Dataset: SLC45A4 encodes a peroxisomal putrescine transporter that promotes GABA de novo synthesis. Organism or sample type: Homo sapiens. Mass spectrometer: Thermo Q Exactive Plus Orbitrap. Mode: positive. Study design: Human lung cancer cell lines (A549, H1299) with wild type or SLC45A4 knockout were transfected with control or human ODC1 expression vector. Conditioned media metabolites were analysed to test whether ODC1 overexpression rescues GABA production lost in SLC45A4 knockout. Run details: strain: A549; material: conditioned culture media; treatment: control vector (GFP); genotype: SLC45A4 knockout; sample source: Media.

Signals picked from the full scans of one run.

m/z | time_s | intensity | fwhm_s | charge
358.162 | 241 | 4.3e4 | 12 | -
378.129 | 242 | 5.5e4 | 10 | -
335.181 | 242 | 7.1e4 | 6 | -
121.125 | 242 | 5.0e4 | 6 | -
457.304 | 242 | 3.7e4 | 3 | -
87.100 | 242 | 1.5e5 | 12 | -
401.207 | 242 | 1.3e5 | 7 | 1
94.066 | 244 | 3.7e4 | 15 | -
203.934 | 246 | 3.9e4 | 16 | -
231.084 | 246 | 1.0e5 | 65 | -
205.033 | 246 | 4.1e4 | 16 | -
482.405 | 246 | 4.1e4 | 9 | -
119.086 | 248 | 4.9e4 | 172 | -
657.944 | 249 | 5.9e4 | 2 | -
496.304 | 249 | 4.3e4 | 5 | -
179.128 | 249 | 4.3e4 | 19 | -
576.911 | 249 | 2.1e5 | 2 | -
523.862 | 249 | 1.9e5 | 2 | -
588.959 | 249 | 1.5e5 | 2 | -
406.280 | 249 | 1.5e5 | 35 | -
526.875 | 249 | 1.3e5 | 2 | -
595.934 | 249 | 1.2e5 | 2 | -
492.317 | 249 | 9.3e4 | 12 | -
550.915 | 249 | 6.6e4 | 1 | -
643.928 | 249 | 5.7e4 | 2 | -
437.291 | 252 | 4.1e4 | 8 | -
606.871 | 252 | 3.8e4 | 7 | -
555.890 | 252 | 6.8e4 | 2 | -
478.861 | 252 | 6.7e4 | 4 | -
533.885 | 252 | 5.3e4 | 1 | -
588.959 | 253 | 2.2e5 | 4 | -
586.907 | 253 | 2.0e5 | 6 | 1
569.880 | 253 | 1.9e5 | 6 | -
591.938 | 253 | 1.8e5 | 2 | -
595.933 | 253 | 1.6e5 | 3 | -
574.912 | 253 | 1.5e5 | 2 | -
612.943 | 253 | 1.4e5 | 4 | -
392.264 | 253 | 1.1e5 | 34 | -
595.913 | 253 | 1.1e5 | 5 | -
550.914 | 253 | 1.1e5 | 2 | -
643.928 | 253 | 1.1e5 | 4 | -
581.897 | 253 | 1.0e5 | 4 | -
581.920 | 253 | 9.3e4 | 2 | -
550.874 | 253 | 9.2e4 | 4 | -
657.944 | 253 | 8.4e4 | 5 | -
562.895 | 253 | 8.2e4 | 3 | -
521.867 | 253 | 7.4e4 | 5 | -
567.941 | 253 | 6.8e4 | 4 | -
629.913 | 253 | 5.5e4 | 4 | -
509.847 | 253 | 5.3e4 | 5 | -
438.379 | 253 | 5.1e4 | 126 | -
512.859 | 253 | 4.9e4 | 18 | -
529.886 | 253 | 4.7e4 | 2 | -
619.882 | 253 | 4.2e4 | 2 | -
205.143 | 253 | 4.0e4 | 35 | -
253.191 | 253 | 4.0e4 | 13 | -
598.928 | 253 | 6.3e4 | 5 | -
100.051 | 253 | 5.6e4 | 22 | -
167.118 | 253 | 5.4e4 | 120 | -
495.868 | 253 | 4.7e4 | 3 | -
182.139 | 253 | 4.7e4 | 134 | -
207.124 | 253 | 4.5e4 | 41 | -
512.895 | 253 | 4.1e4 | 2 | -
543.901 | 253 | 2.1e5 | 6 | -
572.891 | 253 | 6.5e4 | 5 | -
496.304 | 253 | 4.7e4 | 6 | -
121.040 | 253 | 4.6e4 | 68 | -
323.197 | 254 | 4.3e4 | 37 | -
200.201 | 254 | 4.8e4 | 80 | -
291.253 | 254 | 4.4e4 | 34 | -
184.133 | 254 | 4.3e4 | 35 | -
353.117 | 255 | 1.3e5 | 19 | -
393.266 | 255 | 6.2e4 | 18 | -
183.077 | 255 | 4.9e4 | 54 | -
120.056 | 255 | 4.8e4 | 148 | -
437.291 | 255 | 4.6e4 | 2 | -
213.160 | 255 | 4.6e4 | 96 | -
393.298 | 255 | 1.4e5 | 31 | -
156.102 | 255 | 4.8e4 | 83 | -
672.409 | 255 | 4.3e4 | 2 | -
446.260 | 255 | 4.1e4 | 12 | -
318.264 | 255 | 3.8e4 | 8 | -
126.092 | 255 | 3.7e4 | 9 | -
293.196 | 256 | 4.8e4 | 113 | -
306.264 | 256 | 4.8e4 | 16 | -
415.278 | 256 | 4.4e4 | 11 | -
157.170 | 256 | 5.0e4 | 70 | -
268.176 | 256 | 4.8e4 | 16 | -
301.056 | 256 | 4.4e4 | 7 | -
172.058 | 256 | 1.0e5 | 26 | -
131.057 | 256 | 4.6e4 | 44 | -
366.139 | 257 | 1.3e5 | 22 | -
148.114 | 257 | 1.0e5 | 7 | -
100.087 | 257 | 5.9e4 | 75 | -
304.285 | 257 | 3.9e4 | 19 | -
106.114 | 257 | 5.9e4 | 6 | -
93.022 | 257 | 4.2e4 | 45 | -
388.212 | 257 | 3.7e4 | 14 | -
192.123 | 257 | 5.6e4 | 54 | -
224.149 | 257 | 4.4e4 | 232 | -
104.142 | 258 | 9.8e4 | 7 | -
239.089 | 258 | 1.1e5 | 23 | -
437.291 | 258 | 4.0e4 | 7 | -
496.304 | 258 | 5.3e4 | 10 | -
322.186 | 258 | 4.2e4 | 25 | -
240.131 | 258 | 3.9e4 | 9 | -
104.074 | 259 | 8.0e4 | 4 | -
203.934 | 259 | 4.1e4 | 19 | -
135.067 | 259 | 3.8e4 | 13 | -
338.108 | 259 | 1.0e5 | 23 | -
103.132 | 259 | 5.1e4 | 20 | -
300.114 | 259 | 4.9e4 | 22 | -
225.196 | 259 | 4.2e4 | 73 | -
115.095 | 259 | 3.9e4 | 23 | -
227.991 | 259 | 3.7e4 | 13 | -
204.102 | 260 | 4.3e4 | 38 | -
179.128 | 260 | 4.2e4 | 17 | -
155.076 | 260 | 3.9e4 | 8 | -
264.144 | 260 | 4.2e4 | 168 | -
206.139 | 261 | 9.8e4 | 80 | -
509.847 | 261 | 4.2e4 | 2 | -
562.845 | 261 | 4.0e4 | 3 | -
394.301 | 261 | 3.9e4 | 2 | -
128.954 | 261 | 8.7e4 | 24 | -
402.234 | 261 | 6.6e4 | 17 | -
317.209 | 261 | 5.7e4 | 22 | -
267.172 | 261 | 4.1e4 | 38 | -
126.092 | 261 | 3.9e4 | 10 | -
214.253 | 261 | 3.8e4 | 24 | -
181.134 | 261 | 4.3e4 | 99 | -
90.092 | 263 | 1.3e5 | 24 | -
101.071 | 263 | 1.9e5 | 23 | -
106.087 | 263 | 1.4e5 | 43 | -
84.056 | 263 | 4.8e4 | 53 | -
284.185 | 263 | 4.2e4 | 37 | -
358.207 | 263 | 1.1e5 | 24 | -
198.185 | 263 | 4.9e4 | 71 | -
146.081 | 263 | 3.8e4 | 42 | -
192.138 | 264 | 5.4e4 | 38 | -
271.115 | 264 | 3.8e4 | 12 | -
142.123 | 264 | 3.7e4 | 7 | -
257.100 | 265 | 2.1e5 | 44 | -
139.062 | 265 | 1.7e5 | 38 | -
156.138 | 265 | 1.2e5 | 40 | -
399.178 | 265 | 1.1e5 | 35 | -
572.892 | 265 | 4.2e4 | 10 | -
265.177 | 265 | 8.2e4 | 152 | -
235.154 | 265 | 6.4e4 | 36 | -
157.083 | 265 | 4.7e4 | 15 | -
120.102 | 265 | 4.5e4 | 11 | -
219.110 | 265 | 8.9e4 | 38 | -
203.223 | 265 | 6.5e4 | 20 | -
197.968 | 265 | 6.0e4 | 86 | -
206.129 | 265 | 4.9e4 | 51 | -
393.266 | 265 | 4.0e4 | 16 | -
117.066 | 265 | 3.8e4 | 12 | -
224.186 | 266 | 5.8e4 | 148 | -
123.117 | 266 | 3.8e4 | 17 | -
103.087 | 266 | 9.1e4 | 44 | -
167.013 | 266 | 8.4e4 | 15 | -
86.061 | 266 | 5.5e4 | 181 | -
141.066 | 266 | 5.5e4 | 144 | -
332.183 | 266 | 4.1e4 | 16 | -
247.227 | 267 | 4.1e4 | 44 | -
221.139 | 267 | 8.7e4 | 31 | -
226.144 | 267 | 6.8e4 | 49 | -
474.249 | 267 | 4.6e4 | 6 | -
509.847 | 267 | 4.1e4 | 7 | -
167.107 | 267 | 3.9e4 | 12 | -
314.181 | 267 | 2.2e5 | 15 | -
146.165 | 267 | 1.4e5 | 22 | -
115.076 | 267 | 5.4e4 | 44 | -
416.249 | 267 | 5.0e4 | 21 | -
186.113 | 267 | 4.3e4 | 80 | -
198.149 | 267 | 4.2e4 | 18 | -
378.129 | 268 | 4.4e4 | 10 | -
220.044 | 268 | 3.9e4 | 4 | -
266.174 | 268 | 3.8e4 | 8 | -
202.994 | 268 | 4.0e4 | 7 | -
97.065 | 268 | 3.8e4 | 7 | -
105.034 | 269 | 9.6e4 | 73 | -
111.067 | 269 | 7.3e4 | 38 | -
168.138 | 269 | 3.8e4 | 22 | -
114.067 | 269 | 3.8e4 | 8 | -
200.128 | 269 | 9.7e4 | 88 | -
264.253 | 269 | 5.0e4 | 49 | -
363.118 | 269 | 4.9e4 | 16 | -
123.081 | 269 | 4.8e4 | 9 | -
176.066 | 269 | 4.2e4 | 9 | -
217.107 | 269 | 1.5e5 | 33 | -
148.097 | 269 | 1.4e5 | 37 | -
173.129 | 269 | 8.0e4 | 21 | -
243.064 | 269 | 3.9e4 | 11 | -
158.118 | 270 | 9.6e4 | 12 | -
133.099 | 270 | 8.0e4 | 11 | -
235.118 | 270 | 6.4e4 | 30 | -
185.081 | 270 | 5.7e4 | 16 | -
158.190 | 270 | 4.3e4 | 21 | -
222.149 | 270 | 4.1e4 | 34 | -
247.154 | 270 | 3.9e4 | 28 | -
333.153 | 270 | 8.0e4 | 14 | -
252.181 | 270 | 4.7e4 | 26 | -
126.066 | 270 | 4.4e4 | 56 | -
174.149 | 270 | 4.3e4 | 19 | -
345.232 | 270 | 3.9e4 | 20 | -
482.406 | 270 | 3.8e4 | 3 | -
135.003 | 270 | 8.9e4 | 7 | -
156.088 | 270 | 8.8e4 | 35 | -
116.046 | 270 | 4.9e4 | 78 | -
363.228 | 270 | 4.7e4 | 51 | -
179.118 | 270 | 4.3e4 | 75 | -
245.095 | 271 | 8.1e4 | 5 | -
400.254 | 271 | 4.0e4 | 9 | -
244.998 | 271 | 5.6e4 | 6 | -
209.129 | 271 | 5.0e4 | 46 | -
415.278 | 271 | 4.6e4 | 8 | -
174.113 | 271 | 4.3e4 | 45 | -
562.895 | 271 | 4.3e4 | 8 | -
188.092 | 271 | 4.0e4 | 10 | -
256.154 | 271 | 4.0e4 | 29 | -
253.128 | 271 | 1.8e5 | 7 | -
270.279 | 271 | 5.0e4 | 79 | -
302.196 | 271 | 4.5e4 | 23 | -
185.129 | 271 | 4.5e4 | 101 | -
180.095 | 271 | 3.8e4 | 34 | -
230.175 | 271 | 3.7e4 | 10 | -
222.113 | 272 | 4.9e4 | 54 | -
129.019 | 272 | 3.8e4 | 13 | -
266.160 | 272 | 3.8e4 | 17 | -
574.942 | 272 | 3.8e4 | 5 | -
202.144 | 272 | 4.8e4 | 147 | -
267.144 | 272 | 3.7e4 | 19 | -
565.892 | 273 | 4.9e4 | 10 | -
605.866 | 273 | 4.6e4 | 5 | -
581.919 | 273 | 7.9e4 | 9 | -
88.040 | 273 | 5.3e4 | 40 | -
278.212 | 273 | 4.4e4 | 37 | -
650.396 | 273 | 4.3e4 | 18 | -
316.126 | 273 | 4.1e4 | 7 | -
295.158 | 273 | 3.9e4 | 13 | -
540.834 | 273 | 3.7e4 | 2 | -
379.070 | 274 | 7.6e4 | 6 | -
276.003 | 274 | 4.5e4 | 18 | -
177.112 | 274 | 4.3e4 | 36 | -
289.101 | 274 | 4.2e4 | 6 | -
606.871 | 275 | 4.3e4 | 10 | -
121.065 | 275 | 4.4e4 | 104 | -
256.264 | 276 | 4.0e4 | 41 | -
262.113 | 277 | 4.2e4 | 10 | -
160.097 | 278 | 4.5e4 | 25 | -
555.890 | 278 | 8.0e4 | 3 | -
550.915 | 278 | 6.5e4 | 7 | -
289.293 | 278 | 4.8e4 | 192 | -
595.912 | 278 | 4.3e4 | 3 | -
576.910 | 278 | 1.9e5 | 7 | -
595.935 | 278 | 1.5e5 | 3 | -
588.959 | 278 | 1.3e5 | 7 | -
612.941 | 278 | 4.9e4 | 4 | -
567.941 | 278 | 4.4e4 | 6 | -
256.014 | 278 | 3.8e4 | 2 | -
323.197 | 279 | 4.2e4 | 27 | -
200.034 | 280 | 3.8e4 | 19 | -
201.976 | 281 | 4.1e4 | 19 | -
588.959 | 281 | 1.7e5 | 1 | -
583.896 | 281 | 1.6e5 | 1 | -
564.890 | 281 | 1.6e5 | 1 | -
214.988 | 281 | 1.4e5 | 4 | -
680.479 | 281 | 3.8e4 | 18 | -
242.100 | 282 | 9.6e4 | 12 | -
345.231 | 282 | 4.0e4 | 33 | -
226.129 | 284 | 1.4e5 | 10 | -
104.053 | 284 | 1.4e5 | 16 | -
152.054 | 284 | 1.4e5 | 17 | -
220.118 | 284 | 1.3e5 | 10 | -
576.910 | 285 | 2.1e5 | 2 | -
595.935 | 285 | 1.7e5 | 1 | -
214.988 | 285 | 1.5e5 | 5 | -
523.863 | 285 | 7.9e4 | 3 | -
612.941 | 285 | 6.8e4 | 2 | -
550.915 | 285 | 6.7e4 | 2 | -
478.860 | 285 | 6.6e4 | 3 | -
595.913 | 285 | 5.3e4 | 2 | -
256.014 | 285 | 4.9e4 | 4 | -
564.890 | 285 | 1.1e5 | 2 | -
341.252 | 285 | 3.8e4 | 35 | -
148.043 | 286 | 7.1e4 | 13 | -
309.127 | 286 | 4.3e4 | 6 | -
167.049 | 286 | 3.7e4 | 17 | -
151.062 | 287 | 1.8e5 | 16 | -
397.080 | 287 | 5.3e4 | 9 | -
102.038 | 287 | 1.0e5 | 15 | -
307.111 | 287 | 7.3e4 | 8 | -
144.102 | 288 | 1.9e5 | 11 | -
187.058 | 289 | 9.8e4 | 40 | -
227.991 | 289 | 8.1e4 | 12 | -
205.143 | 290 | 4.0e4 | 24 | -
133.983 | 291 | 2.0e5 | 58 | -
535.883 | 293 | 1.7e5 | 2 | -
540.890 | 293 | 1.5e5 | 2 | -
576.910 | 293 | 1.4e5 | 2 | -
214.988 | 293 | 1.3e5 | 3 | -
557.916 | 293 | 9.5e4 | 2 | -
591.938 | 293 | 9.2e4 | 2 | -
574.912 | 293 | 8.0e4 | 2 | -
588.959 | 293 | 7.5e4 | 2 | -
564.891 | 293 | 5.7e4 | 2 | -
256.014 | 293 | 5.3e4 | 14 | -
550.914 | 293 | 5.0e4 | 2 | -
600.922 | 293 | 4.3e4 | 2 | -
392.288 | 293 | 3.7e4 | 37 | -
595.934 | 293 | 6.9e4 | 2 | -
496.304 | 293 | 4.3e4 | 8 | -
163.983 | 294 | 4.6e4 | 33 | -
264.060 | 294 | 9.8e4 | 44 | -
140.068 | 294 | 5.9e4 | 17 | -
597.912 | 296 | 1.8e5 | 2 | -
614.938 | 296 | 1.6e5 | 2 | -
535.883 | 296 | 1.3e5 | 2 | -
576.910 | 296 | 1.0e5 | 2 | -
540.890 | 296 | 9.7e4 | 2 | -
232.023 | 298 | 8.0e4 | 41 | -
249.050 | 299 | 1.5e5 | 49 | -
614.939 | 299 | 1.3e5 | 2 | -
557.916 | 299 | 6.6e4 | 1 | -
254.005 | 299 | 1.6e5 | 118 | -
597.912 | 299 | 1.5e5 | 2 | -
535.883 | 299 | 1.0e5 | 2 | -
488.395 | 300 | 3.7e4 | 26 | -
247.034 | 300 | 9.9e4 | 41 | -
270.279 | 300 | 4.1e4 | 31 | -
614.938 | 302 | 1.3e5 | 2 | -
243.083 | 302 | 4.3e4 | 42 | -
569.937 | 302 | 2.1e5 | 4 | -
597.912 | 302 | 1.7e5 | 2 | -
228.196 | 303 | 5.6e4 | 35 | -
269.016 | 305 | 1.3e5 | 118 | -
301.056 | 305 | 5.0e4 | 44 | -
287.100 | 305 | 5.1e4 | 40 | -
247.227 | 305 | 3.8e4 | 24 | -
482.405 | 306 | 4.4e4 | 19 | -
267.172 | 306 | 3.8e4 | 33 | -
230.989 | 307 | 1.0e5 | 123 | -
123.081 | 310 | 3.9e4 | 27 | -
200.201 | 310 | 4.4e4 | 34 | -
129.018 | 310 | 3.9e4 | 39 | -
304.285 | 310 | 5.3e4 | 21 | -
182.102 | 311 | 5.6e4 | 6 | -
227.991 | 311 | 5.5e4 | 6 | -
259.105 | 311 | 4.9e4 | 49 | -
119.086 | 311 | 4.6e4 | 28 | -
182.978 | 312 | 2.0e5 | 117 | -
230.248 | 312 | 6.2e4 | 17 | -
322.186 | 312 | 4.8e4 | 12 | -
195.186 | 312 | 3.8e4 | 32 | -
437.291 | 313 | 9.3e4 | 8 | 2
327.141 | 313 | 6.0e4 | 8 | -
369.223 | 313 | 5.2e4 | 17 | -
311.205 | 313 | 9.5e4 | 11 | -
415.278 | 313 | 9.2e4 | 7 | -
226.034 | 313 | 8.8e4 | 27 | -
548.364 | 313 | 8.3e4 | 10 | -
123.044 | 313 | 7.9e4 | 12 | -
393.265 | 313 | 7.6e4 | 7 | -
166.098 | 313 | 5.8e4 | 94 | -
724.469 | 313 | 4.6e4 | 6 | -
326.217 | 313 | 4.5e4 | 17 | -
371.252 | 313 | 4.3e4 | 2 | -
504.338 | 314 | 8.1e4 | 8 | -
592.390 | 314 | 7.8e4 | 8 | -
460.312 | 314 | 7.7e4 | 8 | -
459.304 | 314 | 7.6e4 | 7 | 2
481.317 | 314 | 7.2e4 | 6 | 2
680.442 | 314 | 6.9e4 | 7 | -
636.417 | 314 | 6.7e4 | 8 | -
240.196 | 314 | 3.7e4 | 20 | -
403.101 | 314 | 3.7e4 | 30 | -
184.133 | 314 | 3.7e4 | 43 | -
250.058 | 314 | 3.7e4 | 53 | -
355.233 | 314 | 3.7e4 | 5 | -
219.134 | 314 | 1.3e5 | 15 | -
169.170 | 314 | 6.5e4 | 7 | -
208.935 | 315 | 6.0e4 | 28 | -
119.049 | 315 | 4.0e4 | 10 | -
263.160 | 315 | 1.6e5 | 14 | -
297.217 | 315 | 1.1e5 | 6 | -
351.213 | 315 | 7.6e4 | 8 | -
416.286 | 315 | 6.5e4 | 12 | -
503.330 | 315 | 5.6e4 | 6 | 2
241.116 | 315 | 5.1e4 | 30 | -
395.239 | 315 | 5.0e4 | 6 | -
267.180 | 315 | 4.7e4 | 8 | -
179.128 | 315 | 4.6e4 | 17 | -
332.183 | 315 | 4.3e4 | 4 | -
525.343 | 315 | 4.1e4 | 5 | -
211.180 | 315 | 3.8e4 | 3 | -
307.186 | 315 | 1.2e5 | 10 | -
520.333 | 315 | 9.9e4 | 9 | -
194.997 | 315 | 6.6e4 | 15 | -
178.986 | 315 | 6.1e4 | 29 | -
214.984 | 315 | 5.0e4 | 8 | -
